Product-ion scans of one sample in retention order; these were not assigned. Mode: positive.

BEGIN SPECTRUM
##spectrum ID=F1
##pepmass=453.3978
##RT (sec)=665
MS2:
136.183=72
159.041=81
170.866=100
184.979=100
189.065=95
189.167=61
195.182=88
224.918=68
225.273=82
235.241=82
274.852=61
321.027=51
346.160=91
368.269=84
371.343=65
385.360=79
402.702=68
436.683=63
436.733=74
448.079=75
451.715=72
END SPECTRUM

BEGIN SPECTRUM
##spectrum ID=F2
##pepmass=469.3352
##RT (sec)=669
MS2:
102.140=11
116.110=10
223.030=9
256.841=13
265.064=13
294.943=10
302.322=9
329.336=10
346.052=11
382.069=9
392.296=9
398.185=9
419.802=12
443.092=10
450.439=12
462.342=10
466.108=9
466.764=100
467.062=14
467.547=10
467.712=7
467.766=47
END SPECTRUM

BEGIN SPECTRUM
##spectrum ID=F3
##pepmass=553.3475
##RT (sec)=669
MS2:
95.130=7
121.131=9
131.147=7
156.172=6
157.178=10
160.052=7
171.194=6
206.008=8
207.193=6
217.035=9
229.271=7
253.179=7
309.224=8
340.892=8
348.896=6
374.223=8
385.325=7
392.762=8
407.937=7
428.918=7
441.431=24
455.534=7
466.778=7
482.766=6
497.436=7
497.519=100
498.518=34
508.799=8
516.521=6
518.600=7
546.603=7
550.661=6
550.763=14
550.886=25
551.618=16
551.772=6
END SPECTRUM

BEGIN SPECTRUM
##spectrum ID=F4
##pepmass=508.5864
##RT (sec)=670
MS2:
116.103=18
122.854=18
147.182=22
184.984=15
217.026=20
223.151=21
224.930=16
282.355=20
299.951=17
321.087=18
371.347=15
372.345=19
468.417=16
469.557=100
470.549=15
474.833=17
478.379=20
478.514=21
492.793=17
501.693=15
505.761=18
506.714=18
END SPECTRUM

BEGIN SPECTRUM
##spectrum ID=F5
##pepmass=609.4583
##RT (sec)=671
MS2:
184.976=81
198.105=93
200.970=80
207.198=100
217.264=83
219.025=72
219.205=70
221.204=72
222.191=76
250.314=72
274.275=69
319.387=72
327.125=69
328.296=70
341.373=74
342.372=72
355.249=83
376.378=83
401.168=69
483.658=80
497.493=69
501.742=80
509.832=89
539.685=83
541.078=74
544.598=78
565.689=78
568.643=78
573.633=81
575.752=70
579.412=72
606.684=80
606.910=70
607.101=72
607.721=91
607.834=78
END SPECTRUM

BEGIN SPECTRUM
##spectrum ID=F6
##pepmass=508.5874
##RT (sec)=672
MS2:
62.943=19
102.142=25
140.151=23
159.043=21
196.149=25
199.194=24
216.150=19
219.081=27
227.068=29
305.991=19
359.396=21
371.331=20
372.346=19
376.370=20
400.365=21
407.973=24
410.429=19
437.445=20
469.555=100
470.564=66
490.698=25
490.856=21
491.700=19
505.724=21
506.544=21
506.578=20
506.777=30
END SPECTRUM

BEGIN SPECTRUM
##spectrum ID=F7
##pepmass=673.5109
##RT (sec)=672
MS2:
121.868=16
159.046=49
174.208=19
195.027=16
201.049=20
227.067=26
238.268=17
244.061=18
251.241=17
306.378=19
341.384=18
367.769=16
374.357=17
377.402=16
395.393=18
405.391=18
447.476=100
448.503=41
477.827=16
520.946=20
526.540=18
587.747=22
587.805=17
603.820=17
607.185=19
609.741=21
628.711=17
655.821=19
659.854=18
669.802=22
670.284=26
670.878=17
671.302=16
671.498=22
671.857=26
671.921=25
END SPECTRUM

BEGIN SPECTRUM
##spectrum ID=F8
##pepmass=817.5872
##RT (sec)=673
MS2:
99.949=59
117.124=46
159.056=47
161.827=55
172.219=50
228.067=43
327.395=46
331.359=42
341.131=47
367.094=42
390.441=63
431.100=47
459.120=65
469.556=54
495.538=50
496.442=43
513.106=43
518.686=47
532.992=45
535.523=57
536.511=60
538.496=46
539.523=100
563.732=48
583.690=52
591.537=58
593.111=75
597.702=51
611.111=46
619.723=43
639.559=52
661.809=50
709.465=55
709.745=78
815.866=50
815.966=89
END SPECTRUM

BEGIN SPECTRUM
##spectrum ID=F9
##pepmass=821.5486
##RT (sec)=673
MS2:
119.145=32
137.088=31
139.184=36
146.187=36
205.851=32
215.233=34
227.065=70
251.292=34
348.123=31
363.107=52
459.538=49
469.544=51
495.206=31
495.533=95
521.751=32
549.740=31
563.634=67
563.751=32
570.735=38
578.547=38
709.746=100
710.772=99
729.774=33
750.866=31
771.051=36
789.697=32
790.280=47
795.615=31
799.916=31
804.588=42
817.971=60
818.222=35
818.959=82
819.001=56
819.895=60
819.974=47
END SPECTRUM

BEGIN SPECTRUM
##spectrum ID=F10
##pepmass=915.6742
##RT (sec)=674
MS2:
133.131=10
139.175=9
164.119=9
183.011=11
227.056=21
257.017=10
298.760=11
431.123=19
466.758=10
467.764=12
469.559=100
470.564=31
471.556=12
479.382=10
486.485=13
499.156=13
515.496=13
531.496=16
532.508=9
541.482=14
559.505=24
573.522=15
578.553=10
591.547=50
592.555=27
639.574=11
659.617=13
677.624=12
678.641=16
829.473=12
840.886=10
907.502=11
911.998=14
913.017=10
913.274=10
914.085=25
END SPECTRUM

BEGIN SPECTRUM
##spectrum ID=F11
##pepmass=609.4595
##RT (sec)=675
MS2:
182.040=14
184.977=14
185.985=15
237.270=14
240.211=16
265.145=15
285.148=16
293.348=14
307.005=16
307.380=15
326.834=15
327.127=16
340.366=15
341.377=100
342.386=42
343.386=14
352.295=15
355.247=16
356.249=16
382.404=22
384.267=19
419.195=15
439.387=14
442.861=15
498.085=15
537.025=16
570.649=14
577.172=16
605.568=15
606.200=14
606.685=28
607.172=16
607.644=29
607.706=17
607.758=18
607.794=14
END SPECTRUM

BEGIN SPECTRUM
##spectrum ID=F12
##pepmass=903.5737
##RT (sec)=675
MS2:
159.044=12
227.062=40
357.378=11
363.099=9
455.529=10
460.451=49
461.455=30
473.468=9
488.459=10
492.489=52
493.498=19
506.475=34
507.499=9
519.492=28
520.500=100
521.509=18
521.604=9
522.503=20
534.512=15
537.511=9
545.522=14
547.541=9
548.547=27
549.550=17
550.560=10
575.549=10
578.582=9
593.566=20
606.576=54
607.580=34
608.591=14
635.599=31
703.688=23
818.962=14
887.998=9
902.029=18
END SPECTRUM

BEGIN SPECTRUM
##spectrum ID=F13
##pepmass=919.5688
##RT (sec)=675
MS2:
227.069=11
258.308=9
321.029=10
363.389=9
376.402=9
382.715=8
469.557=76
470.569=41
476.479=9
477.453=9
497.454=9
503.486=20
504.489=10
518.559=9
521.496=10
531.311=8
531.491=29
532.507=17
535.564=9
559.510=17
560.518=14
563.595=11
591.550=100
592.551=37
643.544=13
659.608=24
674.700=9
677.627=31
678.639=9
756.877=8
800.974=8
835.946=9
916.066=11
916.971=10
917.035=8
918.018=23
END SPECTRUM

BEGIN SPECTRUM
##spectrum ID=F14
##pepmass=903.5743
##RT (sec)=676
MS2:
227.061=20
421.444=8
436.474=7
459.442=9
460.450=43
461.455=25
469.562=6
487.449=9
489.457=7
492.487=40
493.490=31
505.471=9
506.471=11
515.491=7
519.490=46
520.497=100
521.500=38
533.511=8
547.526=20
548.542=28
574.534=8
575.543=19
576.534=9
591.548=10
593.563=20
594.568=9
606.576=58
607.580=28
608.578=7
635.589=26
636.594=17
703.683=11
886.986=24
887.980=10
889.004=12
902.031=7
END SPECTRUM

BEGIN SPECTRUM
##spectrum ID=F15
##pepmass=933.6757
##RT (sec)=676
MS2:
141.076=66
149.166=71
159.035=73
165.173=94
182.986=90
207.152=71
257.137=68
303.293=66
305.193=68
317.365=68
321.022=87
324.656=69
326.329=69
330.329=76
380.101=68
394.075=74
411.343=68
412.147=71
413.433=69
415.484=84
429.366=66
450.521=68
456.532=82
485.542=87
513.465=76
606.550=79
610.636=66
611.802=94
635.183=84
647.808=84
652.570=92
661.776=68
681.768=73
931.049=74
932.060=95
932.154=100
END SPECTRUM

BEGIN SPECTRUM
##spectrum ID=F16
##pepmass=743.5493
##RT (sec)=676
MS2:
117.141=22
135.143=22
155.185=26
159.045=24
180.196=26
209.139=22
228.066=22
243.190=22
247.264=25
251.249=22
252.993=27
308.320=23
340.314=24
376.925=23
423.971=21
431.133=22
433.525=23
442.539=22
457.537=22
471.567=23
491.277=21
491.531=100
492.540=39
493.651=28
519.600=23
525.613=23
533.546=27
609.759=21
610.761=22
657.858=21
673.477=22
739.780=22
739.926=32
741.833=66
741.881=28
742.047=21
END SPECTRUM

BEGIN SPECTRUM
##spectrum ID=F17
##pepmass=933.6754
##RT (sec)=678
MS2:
109.147=84
116.855=59
151.155=63
159.055=66
174.118=53
184.998=53
227.066=100
229.071=57
255.009=66
291.295=56
311.355=56
350.380=59
355.424=57
363.094=63
392.413=84
459.545=53
469.553=86
470.559=66
554.504=66
564.922=69
566.380=63
601.453=57
614.702=57
635.167=64
635.550=70
636.620=69
642.459=60
654.881=56
679.714=61
722.733=79
763.829=61
771.189=54
805.977=57
931.079=80
931.164=59
932.091=97
END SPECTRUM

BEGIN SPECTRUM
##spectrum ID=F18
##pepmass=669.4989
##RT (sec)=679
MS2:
147.135=35
159.005=45
171.137=40
174.981=35
177.033=45
200.905=33
221.276=47
227.000=67
250.206=39
258.290=41
311.363=54
329.228=34
360.937=47
363.017=48
370.368=33
388.944=32
391.331=38
415.368=32
431.000=36
448.016=40
532.394=46
585.195=38
585.604=34
598.526=34
603.610=41
610.646=35
638.383=41
651.662=33
665.676=36
665.710=70
666.625=41
666.674=50
666.727=100
667.558=33
667.608=76
667.726=55
END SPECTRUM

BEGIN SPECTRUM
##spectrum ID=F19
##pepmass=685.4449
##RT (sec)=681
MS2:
107.984=49
121.947=54
133.086=61
225.083=56
226.996=52
253.162=59
263.175=52
266.735=47
277.216=55
297.202=46
302.253=44
312.351=45
329.316=47
347.367=52
367.306=74
382.439=52
395.443=51
403.279=47
403.319=78
432.372=51
436.962=55
469.430=57
502.460=54
527.467=60
572.697=46
613.959=52
636.543=45
647.725=52
651.047=59
671.603=45
681.648=100
682.525=48
683.248=45
683.543=51
683.667=98
END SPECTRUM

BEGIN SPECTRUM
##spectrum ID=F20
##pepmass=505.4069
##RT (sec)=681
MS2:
96.043=43
101.106=51
193.794=60
210.134=56
226.994=40
233.229=35
235.130=34
243.253=37
249.980=36
252.928=44
257.324=40
264.196=40
284.344=70
285.345=40
304.750=40
320.918=39
326.396=41
343.394=38
368.448=35
370.261=38
371.225=60
373.120=35
388.920=40
389.253=52
439.223=62
441.044=41
456.934=35
463.464=51
477.786=34
496.180=36
502.567=100
503.505=58
503.594=70
END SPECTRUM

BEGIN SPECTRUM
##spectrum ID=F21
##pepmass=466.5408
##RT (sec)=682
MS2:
185.926=56
214.260=100
223.985=42
226.983=52
242.283=58
287.183=45
295.356=49
312.389=55
325.983=46
329.297=48
380.651=46
431.306=51
441.258=58
463.507=45
464.536=50
END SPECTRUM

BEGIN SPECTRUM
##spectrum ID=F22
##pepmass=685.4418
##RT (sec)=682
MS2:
185.156=56
194.124=51
197.111=48
232.176=57
249.191=51
251.165=56
256.221=62
261.264=54
263.175=60
268.892=85
282.330=62
289.349=67
311.999=51
315.253=50
321.214=76
330.288=59
336.379=52
379.976=60
401.391=48
403.314=100
404.339=71
430.215=49
470.389=49
511.428=57
549.451=57
582.571=63
600.629=51
621.524=50
669.176=50
671.495=68
682.608=77
682.673=94
682.828=68
683.601=83
683.672=63
683.747=82
END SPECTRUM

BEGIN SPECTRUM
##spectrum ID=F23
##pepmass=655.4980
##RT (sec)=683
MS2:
97.100=8
163.004=7
166.024=10
180.125=8
206.194=7
219.158=7
226.948=17
235.161=8
250.886=9
271.896=9
276.163=8
291.195=7
297.261=7
313.280=7
324.327=7
324.898=7
331.083=8
359.886=9
362.925=7
373.229=7
387.262=7
403.245=67
403.462=7
404.249=13
407.158=9
424.275=10
430.912=8
520.466=8
533.855=7
537.314=7
547.008=7
570.301=7
619.849=7
639.545=7
648.439=8
655.491=100
END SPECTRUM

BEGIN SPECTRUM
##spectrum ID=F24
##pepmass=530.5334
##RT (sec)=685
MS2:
90.001=5
121.100=4
145.054=5
158.959=8
189.053=5
197.128=4
226.951=14
240.267=4
241.267=4
253.110=4
254.289=4
255.293=4
283.771=4
331.260=4
335.183=4
352.363=8
370.037=4
399.367=4
404.214=5
411.828=4
427.285=4
444.856=4
457.300=4
478.862=4
484.448=4
488.486=5
489.481=4
492.338=4
515.416=6
527.148=4
528.218=4
528.414=4
528.498=4
528.558=4
530.527=100
END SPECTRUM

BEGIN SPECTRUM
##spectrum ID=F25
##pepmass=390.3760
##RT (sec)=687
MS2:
117.930=72
131.114=75
149.042=58
158.985=75
171.031=69
178.118=66
181.022=66
215.129=64
278.238=64
283.217=69
310.700=82
372.317=100
388.309=60
388.468=84
END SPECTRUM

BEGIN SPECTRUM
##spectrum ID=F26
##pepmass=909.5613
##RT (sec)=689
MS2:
158.965=14
226.951=21
433.274=7
493.262=9
498.890=9
512.248=7
514.231=7
520.245=15
537.222=7
538.227=12
539.242=7
541.205=8
544.214=7
555.231=17
556.232=8
571.217=7
571.253=12
572.233=11
581.215=38
582.226=9
587.259=16
588.272=11
591.257=7
608.296=9
613.236=11
614.256=12
631.252=100
632.250=52
633.251=14
702.843=7
905.581=31
906.497=8
906.567=18
906.625=16
907.642=14
909.549=97
END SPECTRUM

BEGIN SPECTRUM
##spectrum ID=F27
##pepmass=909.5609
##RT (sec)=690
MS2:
158.961=8
226.951=20
253.210=7
362.926=9
430.919=8
507.234=10
511.253=8
521.251=8
533.244=15
534.245=9
537.225=23
538.232=15
539.265=7
542.394=7
555.237=19
556.246=15
557.226=9
571.239=10
572.245=15
573.244=8
581.216=30
582.214=17
587.259=27
613.242=32
614.244=12
631.253=100
632.251=50
633.254=25
634.881=8
690.435=7
770.842=8
905.559=28
905.608=31
906.631=11
907.644=15
909.549=100
END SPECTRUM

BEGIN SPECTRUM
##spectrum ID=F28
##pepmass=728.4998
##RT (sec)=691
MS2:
118.898=26
156.041=22
158.961=21
165.078=23
196.982=20
226.947=41
227.094=23
234.118=20
263.197=21
271.275=21
282.094=23
353.211=20
355.289=20
388.844=21
390.278=21
412.299=26
444.427=23
448.280=43
449.298=20
459.314=20
474.329=23
512.455=21
556.717=22
569.420=21
601.376=26
635.428=23
637.512=20
639.547=37
685.432=100
686.443=57
698.491=21
724.813=23
725.533=35
726.121=27
726.479=25
728.492=94
END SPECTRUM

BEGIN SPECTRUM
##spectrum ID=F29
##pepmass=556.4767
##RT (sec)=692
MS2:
131.982=37
165.050=41
169.101=39
171.118=44
190.173=48
226.255=35
233.043=36
243.211=39
250.176=48
275.157=60
277.148=35
292.309=38
294.064=35
299.229=46
318.233=45
320.235=46
340.358=35
342.196=43
342.350=42
371.369=45
413.714=46
416.382=36
419.209=41
488.203=36
497.285=37
508.541=100
509.539=94
509.619=35
510.560=52
522.736=35
537.186=40
538.465=41
554.362=88
554.397=35
554.445=85
554.874=53
END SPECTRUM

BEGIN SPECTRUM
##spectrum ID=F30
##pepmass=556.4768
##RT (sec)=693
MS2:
162.150=31
165.152=32
170.108=41
185.184=38
187.166=35
227.008=46
228.012=34
253.270=34
255.002=32
264.996=36
271.788=36
273.241=31
285.352=31
322.337=35
376.948=42
387.395=33
431.019=31
441.495=32
447.736=36
452.821=36
468.451=37
485.048=30
489.526=34
491.545=38
497.276=34
504.010=35
508.665=75
508.726=38
509.660=51
510.668=43
516.613=38
524.839=33
525.464=39
553.470=48
553.576=58
554.498=100
END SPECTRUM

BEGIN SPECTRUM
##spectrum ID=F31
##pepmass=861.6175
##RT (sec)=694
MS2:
107.109=39
165.129=61
218.966=42
227.006=82
257.280=62
279.222=42
320.931=43
322.255=39
416.482=40
417.495=50
463.493=40
465.436=50
469.444=100
476.464=48
553.487=40
556.611=40
566.382=46
579.546=39
583.573=45
590.624=42
605.637=39
616.570=46
639.575=43
656.565=43
702.720=45
751.250=42
773.716=52
811.003=50
857.876=49
858.097=51
858.829=61
858.881=78
858.998=39
859.123=41
859.729=50
859.849=70
END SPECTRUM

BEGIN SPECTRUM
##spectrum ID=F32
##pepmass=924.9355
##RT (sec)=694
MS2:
121.125=5
217.167=6
227.011=10
243.999=5
317.315=6
403.004=5
415.462=6
416.372=5
416.488=100
417.492=36
418.495=10
437.297=5
446.338=5
476.373=5
483.467=6
530.660=22
531.666=9
565.639=6
567.529=5
583.376=6
622.451=5
651.434=7
658.469=6
753.663=5
780.765=5
790.196=5
853.700=5
873.253=5
875.177=5
907.647=6
920.804=8
921.202=5
922.233=10
922.845=8
923.224=7
924.927=10
END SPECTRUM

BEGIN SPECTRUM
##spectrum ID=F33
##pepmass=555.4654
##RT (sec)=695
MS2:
121.132=44
127.151=37
133.019=36
147.152=38
170.155=37
177.208=33
184.164=36
188.203=36
201.945=41
218.970=38
227.009=41
265.155=34
274.229=39
284.986=35
293.312=39
296.319=35
303.805=36
304.350=37
330.914=35
352.356=33
352.982=54
363.017=34
363.222=47
440.141=38
472.485=33
473.545=35
477.486=43
508.673=100
509.661=50
510.693=38
536.555=36
538.918=38
552.562=36
552.709=37
553.523=52
553.698=37
END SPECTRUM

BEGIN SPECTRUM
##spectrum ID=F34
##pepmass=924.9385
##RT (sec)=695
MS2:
155.114=9
156.097=10
195.205=9
218.976=9
227.009=35
237.281=10
238.260=11
276.810=10
313.005=9
363.014=19
372.982=10
416.486=100
416.909=10
417.486=18
434.999=9
530.659=22
531.659=15
596.440=10
609.563=14
629.389=11
641.425=12
648.406=15
651.059=12
670.661=9
700.660=11
736.167=9
758.860=10
772.751=10
787.682=10
921.835=18
921.904=10
922.013=12
922.247=31
922.321=10
922.744=14
922.786=15
END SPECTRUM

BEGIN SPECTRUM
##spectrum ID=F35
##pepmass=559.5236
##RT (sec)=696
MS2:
156.084=21
159.004=20
263.203=26
287.139=27
291.183=21
307.299=24
352.984=30
355.154=20
413.354=34
431.016=24
453.917=23
493.504=20
519.442=21
532.360=20
540.108=28
542.633=27
551.176=19
551.496=20
551.809=24
555.604=27
556.480=30
556.598=100
556.978=24
557.439=27
557.602=90
559.518=41
END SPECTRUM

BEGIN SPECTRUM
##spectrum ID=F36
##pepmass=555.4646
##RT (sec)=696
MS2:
111.104=58
133.071=56
144.124=44
147.148=56
149.135=41
157.137=50
165.172=47
169.140=45
185.177=44
196.165=53
205.203=46
223.198=56
275.230=48
279.261=39
291.200=51
334.342=40
354.880=45
359.304=48
394.462=49
397.428=38
426.462=43
470.852=68
472.261=43
491.569=40
508.668=97
509.685=100
517.530=51
524.458=43
536.695=40
552.478=51
552.546=51
552.780=79
553.334=44
553.577=62
END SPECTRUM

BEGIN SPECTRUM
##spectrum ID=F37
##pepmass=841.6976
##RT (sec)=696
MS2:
122.853=23
187.193=23
219.071=24
220.198=19
227.007=100
265.251=18
288.134=25
291.262=92
292.268=27
295.006=28
315.260=21
352.294=23
385.312=20
394.185=20
407.382=18
418.953=19
442.983=18
471.081=19
494.685=21
499.025=25
508.037=19
559.541=19
567.029=40
572.569=21
574.671=21
577.480=19
585.589=91
586.590=30
587.641=21
591.595=21
605.654=32
635.028=31
765.614=19
773.073=25
823.226=23
839.840=26
END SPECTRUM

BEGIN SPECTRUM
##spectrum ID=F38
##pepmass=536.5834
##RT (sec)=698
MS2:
105.123=68
119.145=56
120.159=58
133.172=89
140.931=63
144.157=63
158.190=61
168.170=57
171.205=62
181.189=54
191.247=54
209.237=65
222.254=62
224.258=56
227.061=100
247.268=56
282.318=57
331.297=54
343.307=58
484.097=67
516.737=71
521.680=61
521.835=56
533.576=54
533.852=62
534.719=63
534.818=73
END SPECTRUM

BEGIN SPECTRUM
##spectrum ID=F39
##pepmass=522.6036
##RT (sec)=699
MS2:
133.099=37
178.178=35
184.986=79
227.062=43
230.846=41
253.009=39
283.326=37
321.932=35
357.650=50
364.379=36
373.429=33
384.848=32
389.056=53
394.760=32
427.184=33
435.864=44
456.373=34
481.743=36
483.591=50
493.900=32
496.283=32
501.651=32
518.084=33
519.744=32
520.111=51
520.848=100
END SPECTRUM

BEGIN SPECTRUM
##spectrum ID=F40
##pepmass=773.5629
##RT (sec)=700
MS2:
113.139=38
145.134=40
157.169=35
199.214=39
227.009=100
263.197=40
281.253=40
284.329=48
315.302=35
345.261=35
357.250=39
361.336=34
363.015=98
365.252=45
393.363=40
399.299=35
481.498=36
494.686=42
498.469=36
499.016=45
529.709=36
548.379=40
567.022=44
591.563=48
592.576=39
635.032=40
658.692=35
664.611=35
673.724=39
698.662=39
752.783=40
769.751=74
771.123=45
771.206=40
771.759=40
771.827=46
END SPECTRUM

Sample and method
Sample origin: Cyanobacteria
Mass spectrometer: maXis
This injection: method: maXis instrument
Dataset: Cyanobacterial collection Plate31
Keywords: cyanobacteria
